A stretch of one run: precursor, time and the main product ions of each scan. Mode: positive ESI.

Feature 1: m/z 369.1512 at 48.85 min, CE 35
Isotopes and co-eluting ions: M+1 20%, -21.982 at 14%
**VS (> 50 %)** 351.2068
**S (20–50 %)** 279.2288 309.1232
**M (5–20 %)** 207.0934 321.1577 339.2506
**W (≤ 5 %)** 249.1697 323.0858 333.2666

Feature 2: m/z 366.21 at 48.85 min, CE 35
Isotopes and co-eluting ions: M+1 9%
**VS (> 50 %)** 313.1106 331.1547
**M (5–20 %)** 325.1077
**W (≤ 5 %)** 204.1191 335.1451 348.3615 349.2817 356.7403

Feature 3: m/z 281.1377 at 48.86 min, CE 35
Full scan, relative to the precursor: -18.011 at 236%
**VS (> 50 %)** 234.9898 263.1268
**S (20–50 %)** 245.2485
**M (5–20 %)** 167.0856 191.0340 219.1820 236.1554 237.0465 251.2241 264.2804 265.2027 266.0016 272.1208 273.6974
**W (≤ 5 %)** 154.9054 156.8945 217.1658 272.7370

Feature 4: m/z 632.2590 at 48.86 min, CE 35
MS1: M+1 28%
**VS (> 50 %)** 470.3116 471.3234
**M (5–20 %)** 452.3865 453.3853
**W (≤ 5 %)** 615.3583

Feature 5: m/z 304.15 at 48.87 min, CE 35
**VS (> 50 %)** 237.1056 286.2062 287.0846
**S (20–50 %)** 255.2136 294.9871
**M (5–20 %)** 178.0133 200.0175 201.1465 207.0647 213.9351 241.0683 256.9674 258.2739 259.1188 262.7271 269.0961 273.2219 276.9543

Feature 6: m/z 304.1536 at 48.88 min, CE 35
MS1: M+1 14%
**VS (> 50 %)** 237.0271 286.1584 286.8441
**S (20–50 %)** 268.9686
**M (5–20 %)** 178.0001 181.9875 183.0184 232.2807 241.0036 242.0251 244.1086 247.2492 251.2205 254.8994 258.1398 262.9115 273.1607 276.1995

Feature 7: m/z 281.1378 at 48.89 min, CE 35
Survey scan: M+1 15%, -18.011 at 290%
**VS (> 50 %)** 235.0422 263.2018
**S (20–50 %)** 200.0735 272.2207
**M (5–20 %)** 191.0811 192.2352 199.0558 215.0588 221.0807 222.9507 235.9560 237.0284 239.2624 244.9959 251.1251
**W (≤ 5 %)** 164.9867 231.8631 252.8930

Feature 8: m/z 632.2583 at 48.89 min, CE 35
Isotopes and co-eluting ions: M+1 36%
**VS (> 50 %)** 471.3832
**S (20–50 %)** 470.2781
**M (5–20 %)** 452.4058 453.5247
**W (≤ 5 %)** 454.4318 461.0672 615.4788

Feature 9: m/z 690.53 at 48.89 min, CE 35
**VS (> 50 %)** 654.5379 672.3441
**S (20–50 %)** 599.9392 601.3822 648.7447 666.5217
**M (5–20 %)** 260.1450 438.2215 546.3547 547.3530 557.2790 582.2938 608.3809 621.4883 646.3625 655.9011 662.5969 673.4675

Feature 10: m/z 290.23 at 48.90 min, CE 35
**VS (> 50 %)** 200.0033
**S (20–50 %)** 272.1546 273.0478 281.1027
**M (5–20 %)** 191.0731
**W (≤ 5 %)** 128.0185 145.1634 146.1723 151.0936 163.9331 201.9529 227.1702 230.9889 241.1103 247.0768 255.1083 260.0041 263.2103

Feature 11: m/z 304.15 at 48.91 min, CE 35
**VS (> 50 %)** 237.1262 286.1494 287.0595
**S (20–50 %)** 241.1366 255.0847 262.9938 268.7759 295.1506
**M (5–20 %)** 142.9892 175.1331 201.1421 214.0311 226.1093 233.9012 259.3237 276.2135 277.2929 280.7106

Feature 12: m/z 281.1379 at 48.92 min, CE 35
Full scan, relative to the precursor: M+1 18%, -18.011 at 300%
**VS (> 50 %)** 263.0723
**S (20–50 %)** 191.1038 272.2963
**M (5–20 %)** 158.9192 200.1765 220.9437 235.0098 239.1557 244.9580 251.2521 253.0751
**W (≤ 5 %)** 132.9436 171.1828 186.9491 199.0237 206.8697 225.2045 250.1747

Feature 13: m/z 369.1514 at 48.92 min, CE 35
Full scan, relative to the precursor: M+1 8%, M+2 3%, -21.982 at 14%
**VS (> 50 %)** 353.2469
**S (20–50 %)** 209.1591 281.1505 311.1689 335.0225
**M (5–20 %)** 186.1588 202.9966 269.2254 270.2828 280.2166 324.8494 354.1531
**W (≤ 5 %)** 126.0339 127.1134 149.8875 297.3097 328.1390 362.9196

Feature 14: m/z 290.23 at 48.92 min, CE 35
**VS (> 50 %)** 199.9881
**S (20–50 %)** 272.9470
**M (5–20 %)** 191.0818 219.1626 226.7698 237.0512 255.1235 272.0277 281.1089
**W (≤ 5 %)** 140.8168 145.8809 168.9551 171.1578 206.1764 241.1302 253.9724 263.3222

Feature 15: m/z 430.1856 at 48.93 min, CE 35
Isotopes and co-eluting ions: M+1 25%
**VS (> 50 %)** 190.0310 326.2458
**M (5–20 %)** 144.0692 171.9423 377.2161 395.2682 412.2978
**W (≤ 5 %)** 223.1072 280.2209 298.3222 348.3805 359.2002 383.9452

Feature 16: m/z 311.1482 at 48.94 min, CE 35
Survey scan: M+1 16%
**VS (> 50 %)** 293.1320
**M (5–20 %)** 166.9927 184.8971
**W (≤ 5 %)** 127.1316 173.1392 200.9492 223.1576 251.2540 274.8032 283.1701 283.9540 294.0271 296.2496

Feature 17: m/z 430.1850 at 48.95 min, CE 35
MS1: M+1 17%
**VS (> 50 %)** 190.1016
**S (20–50 %)** 326.2567
**M (5–20 %)** 144.1203 171.9305 377.1131 395.2415 411.2485 412.2729
**W (≤ 5 %)** 161.9310 223.2851 298.3234 325.2511 384.4723 386.4087 413.3279

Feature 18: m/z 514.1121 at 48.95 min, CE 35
**VS (> 50 %)** 351.3494 394.0352 423.7119 453.3253 495.5203 496.1540
**S (20–50 %)** 483.5063
**M (5–20 %)** 334.2803 352.3017 424.4658 425.4000 448.0774 450.4550 454.5292 466.3074 468.3104 470.2709 477.8074

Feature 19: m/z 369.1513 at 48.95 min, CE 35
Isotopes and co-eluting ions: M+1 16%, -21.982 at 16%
**VS (> 50 %)** 353.3303
**S (20–50 %)** 209.1395 281.1452 311.2572 352.2379
**M (5–20 %)** 186.0399 251.1386 269.2570 270.1603 324.6790 325.2981 334.2164 335.1492
**W (≤ 5 %)** 203.1708 280.2369 327.3291 354.2693 362.1522

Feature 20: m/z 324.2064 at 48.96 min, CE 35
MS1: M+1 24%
**VS (> 50 %)** 268.1843
**W (≤ 5 %)** 212.1069

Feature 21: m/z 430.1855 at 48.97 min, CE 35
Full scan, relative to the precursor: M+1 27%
**VS (> 50 %)** 189.9763
**S (20–50 %)** 326.2100
**M (5–20 %)** 144.0223 172.0407 411.3065 412.2899
**W (≤ 5 %)** 162.0547 377.1203 394.2401

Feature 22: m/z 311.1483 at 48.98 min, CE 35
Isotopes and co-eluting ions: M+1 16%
**VS (> 50 %)** 293.0576
**M (5–20 %)** 184.9921 275.1531
**W (≤ 5 %)** 150.9858 165.0625 167.0857 201.1871 220.2006 220.9507 225.2155 239.0450 249.1265 251.2252 253.0006 265.2537 283.1035 295.2605

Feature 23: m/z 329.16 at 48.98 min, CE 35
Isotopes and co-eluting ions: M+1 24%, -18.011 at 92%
**VS (> 50 %)** 311.2208
**S (20–50 %)** 126.9131 166.9455 292.9918
**M (5–20 %)** 96.9364 108.9120 184.9354 241.1666 250.9368 252.9462 257.2906 300.3141 301.1958
**W (≤ 5 %)** 111.1086 121.0652 207.1057 247.0713 283.1670

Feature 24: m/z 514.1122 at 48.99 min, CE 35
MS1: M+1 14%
**VS (> 50 %)** 351.2675 352.2257 495.2020 496.2111
**S (20–50 %)** 334.3028 423.2975 424.0218
**M (5–20 %)** 263.0945 336.7466 390.0819 393.8035 405.2836 416.3224 425.3535 453.4412 454.4736 465.9514
**W (≤ 5 %)** 467.7046

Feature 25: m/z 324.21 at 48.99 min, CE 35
**VS (> 50 %)** 268.1189
**W (≤ 5 %)** 212.0581

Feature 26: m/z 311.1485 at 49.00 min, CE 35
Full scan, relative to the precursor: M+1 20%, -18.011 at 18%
**VS (> 50 %)** 293.1004
**M (5–20 %)** 185.0150 251.1029 275.1710
**W (≤ 5 %)** 107.1250 152.9360 167.0676 182.9182 266.9965 281.2334 282.1500 294.0178

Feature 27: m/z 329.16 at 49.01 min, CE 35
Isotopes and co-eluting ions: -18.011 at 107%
**VS (> 50 %)** 166.9933 311.1446
**S (20–50 %)** 262.8340
**M (5–20 %)** 107.0167 127.0117 185.0005 250.8773 252.9585 262.0631 292.9763
**W (≤ 5 %)** 108.8883 144.9956 182.9522 216.9564 241.0650 275.1099 283.1938 311.9618

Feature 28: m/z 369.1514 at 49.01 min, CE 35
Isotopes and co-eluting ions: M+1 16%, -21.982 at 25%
**VS (> 50 %)** 353.2108
**S (20–50 %)** 209.1763 311.2884 352.2683
**M (5–20 %)** 269.1613 270.0952 281.2543 334.2180 335.4017 343.2867
**W (≤ 5 %)** 167.8406 186.0781 237.0107 250.9563 280.2563 289.9551 322.3977 354.2063

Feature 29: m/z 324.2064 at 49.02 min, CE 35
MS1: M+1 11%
**VS (> 50 %)** 268.1613
**W (≤ 5 %)** 212.2311

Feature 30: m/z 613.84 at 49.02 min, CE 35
**VS (> 50 %)** 595.2541 596.5149
**S (20–50 %)** 334.3065 440.3151 452.2642 532.9496 565.3122 569.2225 570.2418 584.6514
**M (5–20 %)** 411.4753 523.4213 526.4708 546.2136 547.7545 560.0986 582.9716 586.3144

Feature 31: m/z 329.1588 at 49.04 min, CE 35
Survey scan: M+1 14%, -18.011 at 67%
**VS (> 50 %)** 311.1620
**S (20–50 %)** 166.8822 262.1035 262.7989
**M (5–20 %)** 109.0410 127.0161 144.9908 184.9681 251.0001 253.0426 255.2508 293.1700 312.3714
**W (≤ 5 %)** 107.1345 235.1329 239.0454 265.0057 314.1827

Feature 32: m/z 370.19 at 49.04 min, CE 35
**VS (> 50 %)** 352.1536
**S (20–50 %)** 269.1442 334.2960
**M (5–20 %)** 186.0885 280.1652 311.2565 353.4080
**W (≤ 5 %)** 125.9693 279.2400 289.2394 292.1638 294.7294 309.1113 322.2810 339.9898 342.0441 360.7258

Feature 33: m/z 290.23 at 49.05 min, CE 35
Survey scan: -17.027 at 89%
**VS (> 50 %)** 199.9289
**S (20–50 %)** 281.0710
**M (5–20 %)** 244.1103 272.1509 273.0639
**W (≤ 5 %)** 190.9794 226.8114 254.1613 263.1507

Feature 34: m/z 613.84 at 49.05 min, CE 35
**VS (> 50 %)** 596.2076
**S (20–50 %)** 451.5137 565.3058 595.1732
**M (5–20 %)** 285.0888 334.3024 392.3297 433.6644 473.3047 486.1805 516.1567 547.9804 555.1194 566.6174 577.3571 578.4606 587.4696 605.5513

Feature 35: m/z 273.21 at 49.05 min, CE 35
**VS (> 50 %)** 255.0905
**S (20–50 %)** 236.9714 245.0298 256.1480
**M (5–20 %)** 176.1394 197.1435 199.0723 202.1561 227.1767 231.0094
**W (≤ 5 %)** 142.8428 145.1385 172.0461 195.1893 215.2322 225.1042 229.7592 241.1544

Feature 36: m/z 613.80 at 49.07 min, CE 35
**VS (> 50 %)** 595.2863 596.3142
**S (20–50 %)** 565.2809
**M (5–20 %)** 289.0901 303.1735 333.0740 333.8907 436.3805 438.2853 450.2853 468.2620 472.2564 535.7037 577.4421 578.3868 583.2134 584.4294 605.3626

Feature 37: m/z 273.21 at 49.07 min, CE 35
**VS (> 50 %)** 255.1417
**S (20–50 %)** 236.9769
**M (5–20 %)** 161.1375 181.0035 183.0873 217.1663 227.2799 231.1074 245.2440 246.1874 256.2031
**W (≤ 5 %)** 158.9236 162.9971 209.1037 210.9438 215.2572 244.0406 263.9831

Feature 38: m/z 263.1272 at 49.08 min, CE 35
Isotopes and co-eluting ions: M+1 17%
**VS (> 50 %)** 246.1678
**S (20–50 %)** 228.1046
**M (5–20 %)** 130.9237 151.9330 165.1179 165.9761 203.9191 206.1169 208.0362 218.0519 247.0348 255.2192
**W (≤ 5 %)** 87.9186 168.1310 176.0545 202.9113 233.9944 236.0028

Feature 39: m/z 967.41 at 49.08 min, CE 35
**VS (> 50 %)** 461.4639 687.2106
**S (20–50 %)** 775.1475 843.3300 880.8120 949.7116
**M (5–20 %)** 741.3038 871.2824

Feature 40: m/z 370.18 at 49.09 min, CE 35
**VS (> 50 %)** 352.1365
**S (20–50 %)** 269.1376
**M (5–20 %)** 185.9551 209.2031 280.1509 292.1805 311.1128 334.3337 353.1873
**W (≤ 5 %)** 125.9325 167.0094 168.0917 275.1460 281.1965 309.6835 327.3647 335.2496 361.4085

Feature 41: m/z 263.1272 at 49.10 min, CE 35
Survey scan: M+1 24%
**VS (> 50 %)** 245.0964
**M (5–20 %)** 165.0017 203.0677 217.1395 227.1366
**W (≤ 5 %)** 166.9793 199.1809 204.9502 207.0619 233.0686

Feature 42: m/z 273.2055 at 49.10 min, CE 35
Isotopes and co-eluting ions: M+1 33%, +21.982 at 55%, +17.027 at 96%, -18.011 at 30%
**VS (> 50 %)** 255.0342
**M (5–20 %)** 226.9150 243.0732 245.2429 264.3050
**W (≤ 5 %)** 111.8506 148.9888 176.1031 179.0132 206.8558 209.0547 212.9392 216.9836 219.0408 231.1747 237.0579 255.9666

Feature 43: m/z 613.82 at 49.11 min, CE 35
**VS (> 50 %)** 225.1520 283.1159 307.1003 411.1403 451.0258 452.5276 486.4317 497.4426 516.0337 522.9090 541.3902 567.0884 570.3398 577.1509 584.2879 594.9539
**S (20–50 %)** 289.0907 473.5532

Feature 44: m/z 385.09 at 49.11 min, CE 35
**VS (> 50 %)** 294.9505 348.9734 367.0124
**S (20–50 %)** 276.9959 325.0721
**M (5–20 %)** 264.8216 343.8859 368.2950
**W (≤ 5 %)** 146.1611 223.1529 234.8919 259.1241 261.1390 306.7451 337.0251 338.3115 340.3302 340.9800

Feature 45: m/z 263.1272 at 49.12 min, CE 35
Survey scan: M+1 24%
**VS (> 50 %)** 246.1237
**M (5–20 %)** 131.0452 165.9131 228.1003
**W (≤ 5 %)** 149.0031 152.0345 164.9334 168.0495 200.2157 203.8657 217.9608 233.9922 236.1082

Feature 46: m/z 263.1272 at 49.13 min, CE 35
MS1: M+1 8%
**VS (> 50 %)** 245.0650
**M (5–20 %)** 164.9849 203.1261 217.1868 227.1139
**W (≤ 5 %)** 189.0754 205.1173 207.0737 219.1694

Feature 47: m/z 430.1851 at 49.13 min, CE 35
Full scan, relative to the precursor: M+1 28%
**VS (> 50 %)** 189.9683
**S (20–50 %)** 191.0384 326.2047 327.1928
**M (5–20 %)** 144.0440 171.8960 223.0963 278.1323 298.2588 413.2552
**W (≤ 5 %)** 145.0365 280.1880 297.1827 299.2355 341.2520 367.3767 384.3167 412.3734

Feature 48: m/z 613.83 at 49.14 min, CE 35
**VS (> 50 %)** 433.3812 520.1731 532.0788 539.1089 583.6362 595.2943 596.1851 596.7961 604.3779
**S (20–50 %)** 444.3664 451.1329 507.1768 517.4484 542.4713 552.2413 553.7354 566.4599 584.2638

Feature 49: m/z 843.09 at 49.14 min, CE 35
**VS (> 50 %)** 640.4348 700.4149 811.3354 824.2596 825.3792
**S (20–50 %)** 341.4012 398.1662 494.1079 496.3178 675.2847 723.3015 734.0422 753.4509 798.5946 807.6041 812.4816 831.0227 833.5618

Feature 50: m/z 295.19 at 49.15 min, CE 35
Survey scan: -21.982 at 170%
**VS (> 50 %)** 223.1564 277.1851
**M (5–20 %)** 253.2132 267.1467 278.2509 286.2180
**W (≤ 5 %)** 149.1964 193.1442 233.2818 241.1136 247.1364 259.2065 263.1342 265.1622

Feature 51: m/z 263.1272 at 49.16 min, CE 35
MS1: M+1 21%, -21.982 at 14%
**VS (> 50 %)** 245.0810
**M (5–20 %)** 165.0300 217.1258 227.1243
**W (≤ 5 %)** 151.0818 199.0935 203.1389 205.1805 207.0932

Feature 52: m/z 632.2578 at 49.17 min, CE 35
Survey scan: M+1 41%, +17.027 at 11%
**VS (> 50 %)** 470.3110
**M (5–20 %)** 452.3150
**W (≤ 5 %)** 596.3034

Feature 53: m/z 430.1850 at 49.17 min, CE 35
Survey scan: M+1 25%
**VS (> 50 %)** 189.9626 326.1354
**S (20–50 %)** 191.0951 327.1824
**M (5–20 %)** 143.9932 171.9623 278.2682 298.2513 340.3091 366.2027 384.3525 412.3208 413.2982
**W (≤ 5 %)** 144.9924 296.2882 341.2285 367.2637 385.2853

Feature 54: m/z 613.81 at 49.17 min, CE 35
**VS (> 50 %)** 595.2792
**S (20–50 %)** 318.3544 451.1846 452.3276 487.9889 547.0655 570.3286 596.2188 599.0142
**M (5–20 %)** 208.2123 309.0448 354.2110 399.2991 429.3795 468.0795 523.1033 567.0081 578.1064

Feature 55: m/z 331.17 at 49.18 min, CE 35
**VS (> 50 %)** 313.1741
**S (20–50 %)** 126.9167 186.9266 295.1848 314.2355
**M (5–20 %)** 109.1203 169.0468 175.0903 221.1803 241.2473 254.9847 259.1994 276.9730 284.9680 287.3334 288.9789 299.1870 300.2552

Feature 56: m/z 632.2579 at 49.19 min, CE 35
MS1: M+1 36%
**VS (> 50 %)** 470.2664
**M (5–20 %)** 452.3358 614.2895

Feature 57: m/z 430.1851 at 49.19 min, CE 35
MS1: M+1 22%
**VS (> 50 %)** 190.0073 326.1154
**S (20–50 %)** 191.0551 327.3102
**M (5–20 %)** 144.0005 171.9427 278.1763 280.1781 296.1062 298.2278 299.2271 340.3312 366.2500 384.1901 412.1900 413.3221
**W (≤ 5 %)** 297.2684 367.2832

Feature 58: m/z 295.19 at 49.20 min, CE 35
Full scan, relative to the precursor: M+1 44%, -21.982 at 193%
**VS (> 50 %)** 223.1782 277.1519
**M (5–20 %)** 233.2211 249.1549 259.1447 267.2427
**W (≤ 5 %)** 200.1618 231.1378 239.1238 251.2822 265.1385 278.1087 286.0745

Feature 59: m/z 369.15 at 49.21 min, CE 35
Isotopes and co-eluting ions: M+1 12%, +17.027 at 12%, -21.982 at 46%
**VS (> 50 %)** 351.1766
**S (20–50 %)** 207.0918 309.1481
**M (5–20 %)** 279.0096 307.2786 315.0894 327.1640 333.3487 338.6559
**W (≤ 5 %)** 109.0916 150.1229 222.9294 225.1841 249.1352 255.3051 323.2146 331.0288 348.8961

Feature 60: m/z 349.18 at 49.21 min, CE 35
**VS (> 50 %)** 331.1505
**S (20–50 %)** 245.0042 313.2414
**M (5–20 %)** 126.9848 137.0721 141.1744 177.0285 186.9723 188.9739 204.9323 262.9063 277.0349 285.1718 289.1082 293.0683 301.2271 314.1159 332.0898

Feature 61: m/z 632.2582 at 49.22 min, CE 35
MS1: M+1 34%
**VS (> 50 %)** 470.3803
**M (5–20 %)** 452.3329

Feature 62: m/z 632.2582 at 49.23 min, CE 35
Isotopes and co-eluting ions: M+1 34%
**VS (> 50 %)** 470.2856 471.4023
**M (5–20 %)** 452.5018 453.2938 615.2447

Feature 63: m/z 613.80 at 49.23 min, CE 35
**VS (> 50 %)** 595.2048
**S (20–50 %)** 468.3795 556.4566 577.9678 588.7126
**M (5–20 %)** 251.3065 331.2073 358.3823 411.4673 432.9232 437.4108 443.5416 497.3860 555.5417 570.2912 583.3973 596.4295 604.5207

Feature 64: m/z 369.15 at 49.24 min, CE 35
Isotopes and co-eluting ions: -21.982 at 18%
**VS (> 50 %)** 351.3527
**S (20–50 %)** 207.1367 279.2432 350.7501
**M (5–20 %)** 167.1044 281.3059 309.2284 321.3470 323.2499 327.2606 333.2544 339.1603
**W (≤ 5 %)** 209.1138 248.9662 320.0355 334.3156 352.3604 360.3003

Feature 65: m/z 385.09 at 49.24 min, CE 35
**VS (> 50 %)** 367.0838
**S (20–50 %)** 276.8801 294.9246 325.1026 349.0281
**M (5–20 %)** 307.0024 339.2690
**W (≤ 5 %)** 145.9788 172.1025 249.1849 259.1289 264.9355 283.3390 330.6628 331.3742 340.1732 361.3253 376.0232

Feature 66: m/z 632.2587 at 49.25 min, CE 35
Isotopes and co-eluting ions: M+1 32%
**VS (> 50 %)** 470.3242 471.3281
**M (5–20 %)** 452.4242 453.4055 615.2390
**W (≤ 5 %)** 600.5864

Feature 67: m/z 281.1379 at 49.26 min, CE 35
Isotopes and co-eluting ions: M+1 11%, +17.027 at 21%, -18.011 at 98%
**VS (> 50 %)** 263.0971 272.3199
**S (20–50 %)** 200.1718 235.0572 251.0099 267.1353
**M (5–20 %)** 123.0766 146.8556 151.0931 191.0248 194.0909 237.0197 250.1707 252.8138 265.0383
**W (≤ 5 %)** 157.1194 192.8520 238.0678

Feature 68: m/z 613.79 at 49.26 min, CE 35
**VS (> 50 %)** 595.3705
**S (20–50 %)** 398.2768 416.8929 445.2615 446.1280 451.3248 453.0488 541.4055 549.2962 577.5124 596.4095 599.3958
**M (5–20 %)** 233.8820 467.2554 470.4108 542.2557 569.5678 597.1470

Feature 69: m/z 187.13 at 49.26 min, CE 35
**VS (> 50 %)** 169.0461
**M (5–20 %)** 108.9759 138.8765 145.8230 150.9519 157.0038 159.1666
**W (≤ 5 %)** 77.0175 127.1207 128.0888 140.8640 142.9974 145.0020 155.0442 170.0098

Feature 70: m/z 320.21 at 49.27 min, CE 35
**VS (> 50 %)** 271.0497 302.0842
**S (20–50 %)** 200.1441 229.9562 284.1660 303.0153
**M (5–20 %)** 191.8016 198.1019 200.9854 207.0353 219.2738 221.0262 241.0384 243.1142 285.1509 289.0271 300.3640 305.9245

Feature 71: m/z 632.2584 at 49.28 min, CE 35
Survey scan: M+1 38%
**VS (> 50 %)** 470.2894 471.2898
**M (5–20 %)** 452.3537 453.4336
**W (≤ 5 %)** 615.4252

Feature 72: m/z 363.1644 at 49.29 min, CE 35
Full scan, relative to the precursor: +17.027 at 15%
**VS (> 50 %)** 345.1139
**S (20–50 %)** 327.2072
**M (5–20 %)** 272.9041 303.3539
**W (≤ 5 %)** 199.1372 237.1407 309.3286 313.8421 333.3619

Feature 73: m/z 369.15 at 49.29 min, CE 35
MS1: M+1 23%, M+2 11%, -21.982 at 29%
**VS (> 50 %)** 351.2508
**S (20–50 %)** 207.1328 279.2467
**M (5–20 %)** 293.9585 309.2880 333.1669 350.1730 352.3880
**W (≤ 5 %)** 211.0981 259.1072 284.0906 296.2187 306.1754 313.2935 339.1478 345.3826 346.7074 347.6832

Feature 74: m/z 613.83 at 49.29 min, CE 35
**VS (> 50 %)** 427.6751 452.4144 595.3858 596.4531
**S (20–50 %)** 221.1648 300.1849 349.0458 403.4416 447.2767 467.5709 484.1296 500.2747 541.4466 551.3976 568.5831 569.4459 571.2659 578.5068

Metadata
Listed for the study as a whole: food metagenome, blank sample
MS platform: LTQ-FT (Thermo Fisher Scientific)
This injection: organism: food metagenome; food: Honey
Dataset: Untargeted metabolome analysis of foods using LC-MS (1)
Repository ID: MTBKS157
